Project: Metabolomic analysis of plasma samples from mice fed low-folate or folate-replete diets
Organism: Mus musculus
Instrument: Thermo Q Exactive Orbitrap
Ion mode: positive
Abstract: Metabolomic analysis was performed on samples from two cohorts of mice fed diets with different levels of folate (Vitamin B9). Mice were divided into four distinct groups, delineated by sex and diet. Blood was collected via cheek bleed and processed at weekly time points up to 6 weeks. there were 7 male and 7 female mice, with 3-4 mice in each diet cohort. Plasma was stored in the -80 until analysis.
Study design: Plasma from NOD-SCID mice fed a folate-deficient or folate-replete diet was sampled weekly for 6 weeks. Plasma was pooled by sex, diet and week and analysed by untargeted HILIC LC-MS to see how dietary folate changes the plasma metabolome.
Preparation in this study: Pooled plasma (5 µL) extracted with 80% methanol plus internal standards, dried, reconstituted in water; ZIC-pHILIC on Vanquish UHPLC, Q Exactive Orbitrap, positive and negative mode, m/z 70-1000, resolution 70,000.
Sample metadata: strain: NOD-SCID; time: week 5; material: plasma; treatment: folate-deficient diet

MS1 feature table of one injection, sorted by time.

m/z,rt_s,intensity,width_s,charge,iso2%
141.051,792,9.3e4,58,-,-
217.107,792,7.1e4,45,-,-
834.599,792,6.6e4,12,-,-
128.953,794,5.1e5,49,-,-
163.133,795,8.3e4,59,-,-
322.910,795,7.6e4,15,-,-
193.095,795,7.0e4,9,-,-
175.090,795,6.8e4,47,-,-
278.903,796,7.8e4,16,-,-
130.159,796,6.3e4,13,-,-
144.927,797,1.4e5,49,-,-
164.067,798,1.5e5,63,-,-
212.033,801,6.4e4,21,-,-
308.090,806,2.1e5,13,-,-
744.583,806,6.3e4,6,-,-
330.072,806,6.0e4,10,-,-
873.480,807,6.7e4,12,-,-
147.105,808,9.3e4,24,-,-
130.080,808,7.1e4,13,-,-
246.181,809,2.2e5,15,-,-
447.346,809,7.3e4,39,-,-
225.052,811,6.8e4,25,-,-
358.200,812,2.6e5,28,-,-
337.169,813,1.9e5,19,-,-
148.119,813,6.4e4,16,-,-
147.065,814,1.0e5,23,-,-
101.107,814,8.9e4,18,-,-
315.187,815,3.1e5,17,1,13
226.086,815,1.2e5,29,-,-
112.076,815,6.4e4,23,-,-
359.164,817,2.9e5,18,1,-
210.109,817,2.1e5,25,-,-
331.165,817,9.3e4,18,-,-
527.251,818,8.1e4,13,-,-
273.068,818,7.7e4,16,-,-
130.090,819,1.3e5,23,-,-
85.084,819,1.1e5,19,-,-
154.124,819,9.9e4,22,-,-
130.047,819,8.8e4,21,-,-
293.218,819,7.8e4,16,-,-
